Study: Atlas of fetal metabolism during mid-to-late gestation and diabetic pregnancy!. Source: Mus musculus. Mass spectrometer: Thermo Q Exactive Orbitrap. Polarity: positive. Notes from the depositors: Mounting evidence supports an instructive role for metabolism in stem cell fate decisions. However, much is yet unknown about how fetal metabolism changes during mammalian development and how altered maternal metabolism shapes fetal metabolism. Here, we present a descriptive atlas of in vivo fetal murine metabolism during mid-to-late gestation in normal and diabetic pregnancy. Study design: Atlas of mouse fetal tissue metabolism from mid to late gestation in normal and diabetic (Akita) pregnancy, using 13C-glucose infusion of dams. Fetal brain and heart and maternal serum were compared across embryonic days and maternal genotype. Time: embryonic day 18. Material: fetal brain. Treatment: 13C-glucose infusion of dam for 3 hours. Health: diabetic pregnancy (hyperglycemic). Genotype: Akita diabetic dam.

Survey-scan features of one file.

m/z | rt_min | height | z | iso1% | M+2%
257.0988 | 0.29 | 4.6e3 | - | - | -
240.1353 | 0.42 | 3.7e3 | - | - | -
199.0962 | 0.47 | 4.2e3 | - | - | -
227.1633 | 0.47 | 4.0e3 | - | - | -
309.1796 | 0.53 | 4.6e3 | - | - | -
104.0742 | 0.53 | 4.2e3 | - | - | -
212.0905 | 0.59 | 1.0e5 | - | - | -
205.1179 | 0.59 | 3.7e3 | - | - | -
212.0127 | 0.64 | 5.4e4 | 1 | 8 | -
212.1389 | 0.64 | 1.3e4 | - | - | -
405.2215 | 0.64 | 4.9e3 | - | - | -
153.0503 | 0.64 | 4.0e3 | - | - | -
218.1100 | 0.64 | 3.7e3 | - | - | -
142.0262 | 0.70 | 5.5e3 | - | - | -
433.0407 | 0.70 | 5.0e3 | - | - | -
233.9818 | 0.70 | 4.4e3 | - | - | -
163.0750 | 0.76 | 4.8e3 | - | - | -
410.1819 | 0.76 | 4.2e3 | - | - | -
155.0699 | 0.76 | 4.2e3 | - | - | -
212.1170 | 0.81 | 1.3e4 | - | - | -
268.1535 | 0.81 | 4.7e3 | - | - | -
224.0908 | 0.81 | 4.4e3 | - | - | -
399.2112 | 0.81 | 4.2e3 | - | - | -
240.1222 | 0.81 | 3.9e3 | - | - | -
212.1742 | 0.87 | 4.1e4 | - | - | -
212.0520 | 0.87 | 1.4e4 | - | - | -
147.1125 | 0.87 | 5.2e3 | - | - | -
290.0335 | 0.87 | 5.0e3 | - | - | -
181.1218 | 0.87 | 4.7e3 | - | - | -
462.1445 | 0.87 | 3.8e3 | - | - | -
196.1174 | 0.92 | 4.6e3 | - | - | -
366.2094 | 0.98 | 5.1e3 | - | - | -
382.0393 | 0.98 | 4.6e3 | - | - | -
179.1063 | 0.98 | 4.5e3 | - | - | -
148.0341 | 0.98 | 4.5e3 | - | - | -
207.1334 | 0.98 | 4.4e3 | - | - | -
89.1077 | 0.98 | 4.3e3 | - | - | -
173.1532 | 0.98 | 4.3e3 | - | - | -
343.2046 | 0.98 | 4.0e3 | - | - | -
200.9678 | 0.98 | 3.9e3 | - | - | -
212.1289 | 1.04 | 6.4e4 | - | - | -
216.1954 | 1.04 | 4.4e3 | - | - | -
119.0855 | 1.04 | 4.4e3 | - | - | -
234.1145 | 1.04 | 4.2e3 | - | - | -
212.1264 | 1.10 | 5.9e4 | - | - | -
339.6200 | 1.10 | 6.4e3 | - | - | -
118.1001 | 1.10 | 5.9e3 | - | - | -
147.0801 | 1.15 | 4.8e3 | - | - | -
645.1239 | 1.15 | 4.7e3 | - | - | -
194.1287 | 1.15 | 4.1e3 | - | - | -
627.1133 | 1.15 | 4.1e3 | - | - | -
212.1112 | 1.21 | 1.2e4 | - | - | -
243.1371 | 1.21 | 1.0e4 | - | - | -
212.0686 | 1.21 | 9.4e3 | - | - | -
370.1846 | 1.21 | 4.4e3 | - | - | -
193.1430 | 1.21 | 4.2e3 | - | - | -
89.0713 | 1.21 | 4.1e3 | - | - | -
317.1533 | 1.21 | 4.1e3 | - | - | -
212.0593 | 1.32 | 7.0e4 | - | - | -
212.0099 | 1.32 | 4.2e4 | - | - | -
884.5414 | 1.43 | 1.9e5 | 1 | 56 | -
740.5204 | 1.43 | 1.3e5 | - | - | -
126.0791 | 1.43 | 1.1e5 | - | - | -
85.3957 | 1.48 | 1.9e5 | - | - | -
391.2832 | 1.48 | 1.8e5 | - | - | -
570.4559 | 1.48 | 1.7e5 | - | - | -
830.5677 | 1.48 | 1.4e5 | - | - | -
370.2766 | 1.48 | 1.4e5 | - | - | -
89.6179 | 1.48 | 1.2e5 | - | - | -
774.5412 | 1.48 | 1.1e5 | - | - | -
376.3413 | 1.48 | 1.1e5 | - | - | -
724.5254 | 1.48 | 8.9e4 | - | - | -
89.8418 | 1.48 | 7.2e4 | - | - | -
84.6201 | 1.52 | 1.9e5 | - | - | -
526.4302 | 1.52 | 1.9e5 | - | - | -
356.2785 | 1.52 | 1.8e5 | - | - | -
293.1901 | 1.52 | 1.8e5 | - | - | -
496.4195 | 1.52 | 1.7e5 | - | - | -
364.3412 | 1.52 | 1.7e5 | - | - | -
396.3099 | 1.52 | 1.6e5 | - | - | -
380.3360 | 1.52 | 1.6e5 | - | - | -
576.4092 | 1.52 | 1.6e5 | - | - | -
452.3207 | 1.52 | 1.6e5 | - | - | -
718.5358 | 1.52 | 1.6e5 | - | - | -
424.3621 | 1.52 | 1.6e5 | - | - | -
532.3835 | 1.52 | 1.5e5 | - | - | -
441.7872 | 1.52 | 1.5e5 | - | - | -
742.5511 | 1.52 | 1.5e5 | - | - | -
540.4459 | 1.52 | 1.4e5 | - | - | -
614.4820 | 1.52 | 1.4e5 | - | - | -
78.5034 | 1.52 | 1.3e5 | - | - | -
746.5679 | 1.52 | 1.3e5 | - | - | -
468.3883 | 1.52 | 1.2e5 | - | - | -
135.0802 | 1.52 | 1.2e5 | - | - | -
81.2815 | 1.52 | 1.2e5 | - | - | -
81.6180 | 1.52 | 1.1e5 | - | - | -
71.0848 | 1.52 | 1.1e5 | - | - | -
83.0850 | 1.57 | 1.9e5 | - | - | -
91.2860 | 1.57 | 1.7e5 | - | - | -
341.3154 | 1.57 | 1.6e5 | - | - | -
296.2943 | 1.57 | 1.5e5 | - | - | -
344.2611 | 1.57 | 1.3e5 | - | - | -
676.4895 | 1.57 | 1.3e5 | - | - | -
70.8198 | 1.57 | 1.1e5 | - | - | -
84.3961 | 1.57 | 1.1e5 | - | - | -
299.1671 | 1.57 | 9.8e4 | - | - | -
271.2258 | 1.57 | 9.4e4 | - | - | -
433.3300 | 1.57 | 9.0e4 | - | - | -
306.2993 | 1.63 | 1.9e5 | - | - | -
589.5648 | 1.63 | 1.7e5 | - | - | -
336.3099 | 1.63 | 1.6e5 | - | - | -
485.2889 | 1.63 | 1.6e5 | - | - | -
294.2059 | 1.63 | 1.6e5 | - | - | -
320.3151 | 1.63 | 1.4e5 | - | - | -
564.1920 | 1.63 | 1.3e5 | - | - | -
270.2785 | 1.63 | 1.3e5 | - | - | -
70.0651 | 1.63 | 1.2e5 | - | - | -
224.2005 | 1.63 | 1.2e5 | - | - | -
311.3048 | 1.63 | 1.2e5 | - | - | -
196.1692 | 1.63 | 1.1e5 | - | - | -
97.1004 | 1.63 | 8.8e4 | - | - | -
295.2734 | 1.67 | 1.9e5 | - | - | -
283.1167 | 1.67 | 1.9e5 | - | - | -
403.1742 | 1.67 | 1.6e5 | - | - | -
483.4876 | 1.67 | 1.6e5 | - | - | -
208.1904 | 1.67 | 1.6e5 | - | - | -
222.1694 | 1.67 | 1.6e5 | - | - | -
729.5884 | 1.67 | 1.5e5 | - | - | -
71.0851 | 1.67 | 1.5e5 | - | - | -
212.2004 | 1.67 | 1.5e5 | - | - | -
709.5436 | 1.67 | 1.3e5 | - | - | -
746.6033 | 1.67 | 9.7e4 | - | - | -
544.3385 | 1.72 | 1.4e5 | - | - | -
564.9043 | 1.72 | 1.3e5 | - | - | -
520.3382 | 1.72 | 1.2e5 | - | - | -
226.2161 | 1.72 | 1.2e5 | - | - | -
401.1587 | 1.72 | 1.2e5 | - | - | -
214.1798 | 1.72 | 9.5e4 | - | - | -
453.4406 | 1.72 | 9.2e4 | - | - | -
261.2206 | 1.72 | 8.6e4 | - | - | -
563.7371 | 1.72 | 8.1e4 | - | - | -
563.3892 | 1.77 | 1.7e5 | - | - | -
428.3725 | 1.77 | 1.4e5 | - | - | -
272.2578 | 1.77 | 1.3e5 | - | - | -
480.3077 | 1.77 | 1.3e5 | - | - | -
195.1377 | 1.77 | 1.1e5 | - | - | -
256.3084 | 1.77 | 1.0e5 | - | - | -
288.2526 | 1.77 | 9.5e4 | - | - | -
299.3610 | 1.77 | 8.4e4 | - | - | -
438.2969 | 1.77 | 7.6e4 | - | - | -
336.2503 | 1.77 | 7.4e4 | - | - | -
372.3098 | 1.82 | 1.9e5 | - | - | -
155.1063 | 1.82 | 1.9e5 | - | - | -
244.1903 | 1.82 | 1.9e5 | - | - | -
210.1484 | 1.82 | 1.6e5 | - | - | -
398.3255 | 1.82 | 1.2e5 | - | - | -
218.1383 | 1.82 | 1.2e5 | - | - | -
245.1855 | 1.82 | 9.6e4 | - | - | -
169.1219 | 1.82 | 8.7e4 | - | - | -
244.2267 | 1.87 | 1.9e5 | - | - | -
225.1480 | 1.87 | 1.6e5 | - | - | -
183.1014 | 1.87 | 1.5e5 | - | - | -
292.2112 | 1.87 | 1.5e5 | - | - | -
266.2052 | 1.87 | 1.4e5 | - | - | -
328.3396 | 1.87 | 1.3e5 | - | - | -
207.1375 | 1.87 | 1.3e5 | - | - | -
221.1643 | 1.87 | 1.2e5 | - | - | -
230.1748 | 1.87 | 1.2e5 | - | - | -
173.1169 | 1.87 | 7.8e4 | - | - | -
326.3241 | 1.87 | 7.4e4 | - | - | -
231.1699 | 1.92 | 1.6e5 | - | - | -
238.1196 | 1.92 | 1.5e5 | - | - | -
228.1590 | 1.92 | 1.1e5 | - | - | -
219.1126 | 1.92 | 9.3e4 | - | - | -
164.0737 | 1.92 | 8.9e4 | - | - | -
274.2738 | 1.92 | 8.7e4 | - | - | -
282.2372 | 1.92 | 8.6e4 | - | - | -
141.0907 | 1.92 | 5.6e4 | - | - | -
432.2367 | 1.92 | 4.7e4 | - | - | -
239.1749 | 1.97 | 1.7e5 | - | - | -
198.1486 | 1.97 | 1.7e5 | - | - | -
246.2421 | 1.97 | 1.6e5 | - | - | -
229.1541 | 1.97 | 1.5e5 | - | - | -
121.1012 | 1.97 | 1.5e5 | - | - | -
236.1658 | 1.97 | 1.4e5 | - | - | -
196.0964 | 1.97 | 1.3e5 | - | - | -
125.0960 | 1.97 | 1.3e5 | - | - | -
252.1434 | 1.97 | 1.2e5 | - | - | -
158.1173 | 1.97 | 1.2e5 | - | - | -
213.1593 | 1.97 | 1.2e5 | - | - | -
149.0959 | 1.97 | 1.0e5 | - | - | -
217.1065 | 1.97 | 9.8e4 | - | - | -
217.1589 | 1.97 | 9.5e4 | - | - | -
186.1121 | 1.97 | 7.3e4 | - | - | -
189.1129 | 1.97 | 7.0e4 | - | - | -
221.1695 | 1.97 | 6.6e4 | - | - | -
152.0470 | 2.02 | 1.3e5 | - | - | -
217.1544 | 2.02 | 1.1e5 | - | - | -
137.0806 | 2.02 | 9.7e4 | - | - | -
171.1013 | 2.02 | 9.2e4 | - | - | -
203.1385 | 2.02 | 8.8e4 | - | - | -
257.1487 | 2.02 | 7.9e4 | - | - | -
172.0965 | 2.02 | 6.0e4 | - | - | -
591.3624 | 2.02 | 5.9e4 | - | - | -
101.0712 | 2.02 | 4.7e4 | - | - | -
383.3258 | 2.07 | 1.4e5 | - | - | -
260.1851 | 2.07 | 1.3e5 | - | - | -
125.0709 | 2.07 | 8.8e4 | - | - | -
112.0870 | 2.07 | 6.9e4 | - | - | -
128.1069 | 2.07 | 4.0e4 | - | - | -
144.1017 | 2.07 | 3.8e4 | - | - | -
146.1173 | 2.12 | 1.7e5 | - | - | -
201.1917 | 2.12 | 8.5e4 | - | - | -
251.1022 | 2.12 | 7.5e4 | - | - | -
445.1639 | 2.12 | 5.7e4 | - | - | -
224.1852 | 2.12 | 3.0e4 | - | - | -
282.4085 | 2.17 | 1.7e5 | 1 | 24 | -
151.0962 | 2.17 | 9.9e4 | - | - | -
180.0651 | 2.17 | 9.0e4 | - | - | -
130.0862 | 2.17 | 8.6e4 | - | - | -
168.1227 | 2.17 | 7.9e4 | - | - | -
100.0760 | 2.17 | 7.5e4 | - | - | -
197.0931 | 2.17 | 6.8e4 | - | - | -
320.2341 | 2.17 | 5.7e4 | - | - | -
203.1272 | 2.17 | 3.3e4 | - | - | -
162.1122 | 2.17 | 3.2e4 | - | - | -
173.1283 | 2.23 | 1.7e5 | - | - | -
212.0139 | 2.23 | 1.0e5 | - | - | -
156.1017 | 2.23 | 7.4e4 | - | - | -
213.0939 | 2.23 | 5.3e4 | - | - | -
256.0583 | 2.23 | 4.6e4 | - | - | -
206.0845 | 2.23 | 4.0e4 | - | - | -
280.3897 | 2.23 | 3.8e4 | - | - | -
159.1013 | 2.23 | 3.3e4 | - | - | -
83.0608 | 2.23 | 2.5e4 | - | - | -
208.1541 | 2.28 | 1.7e5 | - | - | -
193.0945 | 2.28 | 1.3e5 | - | - | -
509.1835 | 2.28 | 6.8e4 | - | - | -
209.0685 | 2.28 | 5.7e4 | - | - | -
128.9534 | 2.28 | 4.1e4 | - | - | -
189.1312 | 2.28 | 3.3e4 | - | - | -
127.0865 | 2.28 | 2.6e4 | - | - | -
102.0916 | 2.28 | 2.6e4 | - | - | -
177.0317 | 2.28 | 2.4e4 | - | - | -
86.0605 | 2.34 | 9.3e4 | - | - | -
190.0495 | 2.34 | 5.3e4 | - | - | -
579.3677 | 2.34 | 5.1e4 | - | - | -
132.1018 | 2.34 | 4.8e4 | - | - | -
134.0809 | 2.34 | 3.9e4 | - | - | -
187.0962 | 2.34 | 2.7e4 | - | - | -
235.1689 | 2.34 | 2.2e4 | - | - | -
141.1020 | 2.34 | 2.0e4 | - | - | -
234.1331 | 2.39 | 8.6e4 | - | - | -
380.0859 | 2.39 | 4.4e4 | - | - | -
233.1492 | 2.39 | 3.1e4 | - | - | -
212.0622 | 2.44 | 7.9e4 | - | - | -
161.0918 | 2.44 | 4.5e4 | - | - | -
123.0400 | 2.44 | 3.8e4 | - | - | -
207.1238 | 2.44 | 3.4e4 | - | - | -
212.0326 | 2.44 | 1.8e4 | - | - | -
205.1262 | 2.44 | 1.4e4 | - | - | -
176.0373 | 2.49 | 1.9e5 | - | - | -
246.1694 | 2.49 | 1.5e5 | 1 | 14 | -
160.0966 | 2.49 | 1.3e5 | - | - | -
150.0581 | 2.49 | 6.4e4 | - | - | -
243.0970 | 2.49 | 5.7e4 | - | - | -
192.1233 | 2.49 | 4.8e4 | - | - | -
313.1748 | 2.49 | 4.7e4 | - | - | -
265.0790 | 2.49 | 3.4e4 | - | - | -
155.0812 | 2.49 | 2.3e4 | - | - | -
609.3435 | 2.49 | 2.1e4 | - | - | -
147.1013 | 2.49 | 2.0e4 | - | - | -
146.9801 | 2.55 | 1.3e5 | - | - | -
262.0234 | 2.55 | 7.1e4 | - | - | -
127.0502 | 2.55 | 6.8e4 | - | - | -
159.1126 | 2.55 | 6.2e4 | - | - | -
102.0552 | 2.55 | 5.0e4 | - | - | -
404.3261 | 2.55 | 4.8e4 | - | - | -
124.0524 | 2.55 | 3.6e4 | - | - | -
476.1661 | 2.55 | 3.2e4 | - | - | -
136.0391 | 2.55 | 2.0e4 | - | - | -
179.0473 | 2.55 | 1.7e4 | - | - | -
154.0495 | 2.60 | 5.7e4 | - | - | -
177.0656 | 2.60 | 2.2e4 | - | - | -
214.2525 | 2.60 | 2.1e4 | - | - | -
144.9273 | 2.60 | 1.7e4 | - | - | -
123.0478 | 2.60 | 1.7e4 | - | - | -
332.3304 | 2.60 | 1.6e4 | - | - | -
145.0970 | 2.65 | 1.7e4 | - | - | -
510.1862 | 2.65 | 1.4e4 | - | - | -
233.0917 | 2.71 | 3.5e4 | - | - | -
170.0922 | 2.71 | 3.4e4 | - | - | -
271.0740 | 2.71 | 2.2e4 | - | - | -
145.9801 | 2.71 | 1.6e4 | - | - | -
154.0860 | 2.71 | 1.4e4 | - | - | -
206.0479 | 2.76 | 7.4e4 | - | - | -
147.0762 | 2.76 | 5.3e4 | - | - | -
212.1147 | 2.76 | 2.2e4 | - | - | -
203.1832 | 2.76 | 2.0e4 | - | - | -
189.1231 | 2.81 | 5.5e4 | - | - | -
123.0200 | 2.81 | 3.3e4 | - | - | -
304.2991 | 2.81 | 3.2e4 | - | - | -
123.0922 | 2.81 | 2.7e4 | - | - | -
282.1553 | 2.81 | 2.6e4 | - | - | -
461.1801 | 2.81 | 1.6e4 | - | - | -
148.0966 | 2.81 | 1.5e4 | - | - | -
269.1601 | 2.81 | 1.4e4 | - | - | -
280.1283 | 2.81 | 1.2e4 | - | - | -
159.0762 | 2.81 | 1.2e4 | - | - | -
115.0503 | 2.86 | 3.4e4 | - | - | -
148.1329 | 2.86 | 2.9e4 | - | - | -
236.1672 | 2.86 | 2.5e4 | - | - | -
159.0139 | 2.86 | 1.7e4 | - | - | -
146.0736 | 2.86 | 1.5e4 | - | - | -
279.1332 | 2.86 | 1.3e4 | - | - | -
232.1419 | 2.86 | 9.2e3 | - | - | -
204.0324 | 2.92 | 3.0e4 | - | - | -
109.0320 | 2.92 | 2.1e4 | - | - | -
219.0182 | 2.92 | 2.0e4 | - | - | -
416.0269 | 2.92 | 1.5e4 | - | - | -
261.1439 | 2.92 | 1.4e4 | - | - | -
241.1042 | 2.92 | 1.2e4 | - | - | -
143.1541 | 2.92 | 1.1e4 | - | - | -
286.1026 | 2.97 | 1.6e5 | 1 | 10 | -
164.0373 | 2.97 | 8.6e4 | - | - | -
219.1335 | 2.97 | 6.1e4 | - | - | -
168.0652 | 2.97 | 5.4e4 | - | - | -
142.0861 | 2.97 | 4.7e4 | - | - | -
154.0607 | 2.97 | 4.6e4 | - | - | -
310.3289 | 2.97 | 3.4e4 | - | - | -
297.1437 | 2.97 | 3.3e4 | - | - | -
260.1600 | 2.97 | 3.1e4 | - | - | -
168.1017 | 2.97 | 2.9e4 | - | - | -
308.0840 | 2.97 | 1.9e4 | - | - | -
396.9151 | 2.97 | 1.5e4 | - | - | -
118.1225 | 2.97 | 1.3e4 | - | - | -
288.2524 | 2.97 | 9.8e3 | - | - | -
169.0605 | 3.03 | 6.6e4 | - | - | -
217.1180 | 3.03 | 4.4e4 | - | - | -
229.0815 | 3.03 | 2.8e4 | - | - | -
434.0375 | 3.03 | 2.3e4 | - | - | -
240.1014 | 3.03 | 1.7e4 | - | - | -
160.0424 | 3.03 | 1.1e4 | - | - | -
206.0807 | 3.08 | 1.1e5 | 1 | 15 | -
312.1294 | 3.08 | 1.1e5 | - | - | -
178.0529 | 3.08 | 7.0e4 | - | - | -
212.1307 | 3.08 | 4.4e4 | - | - | -
305.0848 | 3.08 | 2.8e4 | - | - | -
377.1446 | 3.08 | 2.7e4 | - | - | -
329.0041 | 3.08 | 2.6e4 | - | - | -
223.1074 | 3.08 | 2.5e4 | - | - | -
462.1503 | 3.08 | 2.3e4 | - | - | -
113.0711 | 3.08 | 2.1e4 | - | - | -
117.0547 | 3.08 | 1.6e4 | - | - | -
251.0631 | 3.08 | 1.4e4 | - | - | -
180.0872 | 3.08 | 1.3e4 | - | - | -
247.1283 | 3.08 | 1.3e4 | - | - | -
309.3255 | 3.13 | 1.3e5 | - | - | -
165.0859 | 3.13 | 3.6e4 | - | - | -
254.1015 | 3.13 | 2.6e4 | - | - | -
223.0958 | 3.13 | 1.7e4 | - | - | -
230.0843 | 3.13 | 1.2e4 | - | - | -
225.0899 | 3.13 | 1.2e4 | - | - | -
193.0015 | 3.13 | 9.8e3 | - | - | -
160.0602 | 3.13 | 9.4e3 | - | - | -
220.1264 | 3.18 | 6.3e4 | - | - | -
261.1203 | 3.18 | 4.9e4 | - | - | -
224.0911 | 3.18 | 3.3e4 | - | - | -
324.1839 | 3.18 | 3.2e4 | - | - | -
323.0944 | 3.18 | 2.1e4 | - | - | -
220.1392 | 3.18 | 2.0e4 | - | - | -
164.0915 | 3.18 | 1.8e4 | - | - | -
223.1247 | 3.18 | 1.5e4 | - | - | -
316.1497 | 3.18 | 1.4e4 | - | - | -
241.0926 | 3.18 | 1.2e4 | - | - | -
248.1123 | 3.18 | 1.1e4 | - | - | -
129.0658 | 3.18 | 1.0e4 | - | - | -
220.0829 | 3.24 | 9.5e4 | - | - | -
220.1286 | 3.24 | 9.0e4 | - | - | -
453.1865 | 3.24 | 6.1e4 | - | - | -
220.2010 | 3.24 | 5.7e4 | - | - | -
221.1151 | 3.24 | 4.6e4 | - | - | -
220.1318 | 3.24 | 3.6e4 | - | - | -
217.0819 | 3.24 | 3.5e4 | - | - | -
264.0812 | 3.24 | 2.7e4 | - | - | -
220.1630 | 3.24 | 2.2e4 | - | - | -
427.1539 | 3.24 | 1.7e4 | - | - | -
400.8862 | 3.24 | 1.3e4 | - | - | -
247.1172 | 3.24 | 1.2e4 | - | - | -
272.1493 | 3.24 | 9.3e3 | - | - | -
258.0732 | 3.29 | 1.2e5 | 1 | 11 | -
281.2944 | 3.29 | 9.6e4 | 1 | 20 | -
461.2094 | 3.29 | 7.7e4 | 1 | 20 | -
150.1122 | 3.29 | 3.4e4 | - | - | -
156.9982 | 3.29 | 1.8e4 | - | - | -
152.0646 | 3.29 | 1.4e4 | - | - | -
261.0279 | 3.29 | 1.4e4 | - | - | -
480.2299 | 3.29 | 1.2e4 | - | - | -
177.0543 | 3.29 | 9.9e3 | - | - | -
227.1998 | 3.29 | 9.5e3 | - | - | -
